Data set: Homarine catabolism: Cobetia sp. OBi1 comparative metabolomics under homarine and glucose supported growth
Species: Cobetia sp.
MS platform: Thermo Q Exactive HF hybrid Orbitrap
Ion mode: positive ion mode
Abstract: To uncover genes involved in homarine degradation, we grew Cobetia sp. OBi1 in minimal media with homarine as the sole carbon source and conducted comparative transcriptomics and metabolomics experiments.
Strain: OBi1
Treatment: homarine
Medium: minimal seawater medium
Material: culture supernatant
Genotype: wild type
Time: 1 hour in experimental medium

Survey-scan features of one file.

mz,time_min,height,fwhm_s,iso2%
214.090,0.08,7.1e7,5,4
110.061,0.08,2.5e7,3,-
158.027,0.08,5.6e6,7,4
141.001,0.08,2.3e6,5,-
212.074,0.08,2.3e6,3,-
228.069,0.08,1.5e6,5,-
95.050,0.08,1.3e6,4,-
210.059,0.08,1.0e6,3,-
77.039,0.08,4.0e5,4,-
170.027,0.08,4.0e5,3,-
140.071,0.08,3.8e5,4,-
226.054,0.08,2.7e5,4,-
105.045,0.08,2.5e5,4,-
74.097,0.09,1.3e8,3,-
113.108,0.09,4.0e7,3,-
72.082,0.09,2.8e7,3,-
88.076,0.09,1.3e7,3,-
96.081,0.09,9.7e6,3,-
157.134,0.09,8.5e6,3,-
114.092,0.09,7.9e6,3,-
100.113,0.09,7.0e6,3,-
116.107,0.09,6.8e6,3,-
98.097,0.09,6.5e6,3,-
132.102,0.09,5.5e6,3,-
123.041,0.09,5.2e6,3,-
70.066,0.09,2.3e6,4,-
97.077,0.09,2.2e6,3,-
102.128,0.09,2.1e6,3,-
102.092,0.09,2.0e6,8,-
100.076,0.09,1.8e6,9,-
130.087,0.09,1.5e6,3,-
140.107,0.09,1.0e6,3,-
143.040,0.09,8.9e5,3,-
131.118,0.09,8.6e5,11,-
86.061,0.09,8.3e5,6,-
90.092,0.09,7.7e5,3,-
125.038,0.09,6.9e5,3,-
141.051,0.09,6.8e5,3,-
144.139,0.09,6.4e5,3,-
139.018,0.09,5.8e5,3,-
99.092,0.09,5.4e5,4,-
172.097,0.09,5.3e5,3,-
142.123,0.09,5.1e5,3,-
125.108,0.09,4.9e5,4,-
155.118,0.09,4.4e5,3,-
86.097,0.09,3.9e5,3,-
109.077,0.09,3.2e5,3,-
391.285,0.09,3.1e5,43,-
273.127,0.09,2.5e5,3,-
464.374,0.09,2.3e5,5,-
119.040,0.09,2.0e5,3,-
128.144,0.09,2.0e5,3,-
259.148,0.11,3.4e6,4,-
164.067,0.11,1.4e6,4,-
85.077,0.11,5.3e5,7,-
94.046,0.11,5.1e5,4,-
89.108,0.11,4.1e5,56,-
166.065,0.11,2.2e5,4,-
138.055,0.13,1.5e7,6,-
196.108,0.13,3.1e5,6,-
339.265,0.14,4.6e5,19,-
93.022,0.14,3.9e5,19,-
284.164,0.16,1.3e6,29,5
297.160,0.16,7.4e5,16,-
124.087,0.16,4.5e5,7,-
284.197,0.16,4.5e5,29,-
324.078,0.16,4.4e5,18,-
520.356,0.16,2.8e5,9,-
296.046,0.17,4.4e6,82,-
269.035,0.17,4.4e5,83,-
194.085,0.17,4.0e5,23,-
341.104,0.19,7.4e5,79,-
71.061,0.22,2.0e5,32,-
354.099,0.25,2.3e5,79,-
130.159,0.29,7.1e5,245,-
309.041,0.35,7.7e5,84,-
86.061,0.41,2.4e5,12,-
124.087,0.43,4.5e5,16,-
70.066,0.57,3.8e5,6,-
86.061,0.60,2.3e5,7,-
70.066,0.66,3.7e5,4,-
122.082,0.72,2.1e5,25,-
70.066,0.75,3.5e5,6,-
70.066,0.90,3.3e5,21,-
86.061,0.91,2.0e5,25,-
367.095,0.97,8.4e5,78,-
265.004,0.97,2.6e5,86,-
277.062,1.02,2.8e5,78,-
70.066,1.23,3.0e5,6,-
100.076,1.27,3.7e5,13,-
207.018,1.36,2.1e5,196,-
250.988,1.38,1.9e6,88,-
356.132,1.46,2.5e5,9,-
328.101,1.49,5.7e6,9,5
328.191,1.52,4.9e6,7,3
237.128,1.52,2.9e6,7,-
265.123,1.52,1.7e6,7,2
283.133,1.52,1.7e6,7,2
342.170,1.54,3.7e5,8,-
227.103,1.54,2.5e5,7,-
326.175,1.54,2.0e5,8,-
281.118,1.55,2.9e5,12,-
460.270,1.55,2.1e5,13,-
237.091,1.57,5.9e6,6,-
255.102,1.57,5.0e6,6,1
432.239,1.57,2.4e5,14,-
300.069,1.58,2.7e7,6,4
358.122,1.58,5.4e5,6,-
277.084,1.58,3.7e5,7,-
269.117,1.58,2.0e5,13,-
259.148,1.60,2.5e5,14,-
269.154,1.60,2.4e5,12,-
209.096,1.63,5.2e5,7,-
239.128,1.65,3.0e5,10,-
309.228,1.66,6.4e5,9,-
163.076,1.66,3.4e5,11,-
251.107,1.66,2.2e5,10,-
264.069,1.68,1.1e6,6,5
199.181,1.68,9.3e5,10,-
326.254,1.68,3.2e5,9,-
313.142,1.69,7.3e5,9,-
342.080,1.69,2.8e5,8,-
207.159,1.69,2.5e5,7,-
225.196,1.69,2.4e5,16,-
296.243,1.72,2.2e5,9,-
251.186,1.74,2.4e6,8,-
163.133,1.74,2.2e6,6,-
180.160,1.74,5.3e5,7,-
149.060,1.74,4.5e5,7,-
107.071,1.74,2.6e5,6,-
235.076,1.74,2.4e5,6,-
253.086,1.74,2.1e5,17,-
70.066,1.77,3.5e5,161,-
171.149,1.78,3.0e6,9,-
237.170,1.78,2.6e5,8,-
124.087,1.80,5.0e5,94,-
180.102,1.80,2.9e5,28,-
213.160,1.80,2.0e5,11,-
196.170,1.81,5.8e6,12,1
198.186,1.83,7.3e5,12,-
194.154,1.83,6.3e5,11,-
476.307,1.83,4.1e5,10,-
172.133,1.83,2.4e5,11,-
432.281,1.84,1.8e6,9,3
193.144,1.84,9.2e5,7,-
156.139,1.84,3.6e5,14,-
265.165,1.84,2.4e5,8,-
184.170,1.86,2.1e7,11,1
113.108,1.86,6.7e5,6,-
210.170,1.86,3.7e5,7,-
238.202,1.86,2.8e5,6,-
388.255,1.88,3.9e6,8,4
215.053,1.88,6.4e5,10,-
238.181,1.88,2.8e5,10,-
223.154,1.88,2.7e5,7,-
371.228,1.88,2.3e5,7,-
182.154,1.89,1.1e6,9,-
302.197,1.89,8.4e5,7,-
212.165,1.89,4.5e5,8,-
344.228,1.91,5.8e6,8,3
327.202,1.91,8.1e5,8,-
230.175,1.91,2.4e5,8,-
275.233,1.91,2.1e5,5,-
173.060,1.92,1.1e6,9,-
229.032,1.92,3.2e5,10,-
149.024,1.94,9.0e5,297,-
300.202,1.95,6.0e6,7,2
283.176,1.95,2.9e6,7,3
166.087,1.95,1.5e6,9,-
168.139,1.95,2.6e5,12,-
328.233,1.95,2.2e5,8,-
200.165,1.97,3.1e5,14,-
102.092,2.00,2.9e5,120,-
270.113,2.00,2.6e5,10,-
209.139,2.00,2.0e5,6,-
273.058,2.01,7.5e5,7,-
239.149,2.03,7.6e6,7,2
256.176,2.03,3.2e6,7,-
284.207,2.03,4.1e5,7,7
117.103,2.06,6.1e5,5,-
100.076,2.07,2.1e6,7,-
198.149,2.09,6.6e5,7,-
216.160,2.09,4.1e5,7,-
261.218,2.09,3.1e5,7,-
140.107,2.09,2.2e5,11,-
402.234,2.12,3.1e5,7,-
114.092,2.13,1.5e7,6,-
195.123,2.13,1.3e7,6,-
212.150,2.13,2.6e6,6,-
240.181,2.13,9.4e5,5,-
200.071,2.13,4.7e5,10,-
133.086,2.13,3.9e5,5,-
177.112,2.13,2.7e5,6,-
138.092,2.15,5.5e5,15,-
214.050,2.15,4.6e5,10,-
257.027,2.16,1.1e6,5,4
239.016,2.16,6.1e5,6,-
139.123,2.16,3.6e5,22,-
284.197,2.21,3.8e5,26,-
132.102,2.23,1.3e6,5,-
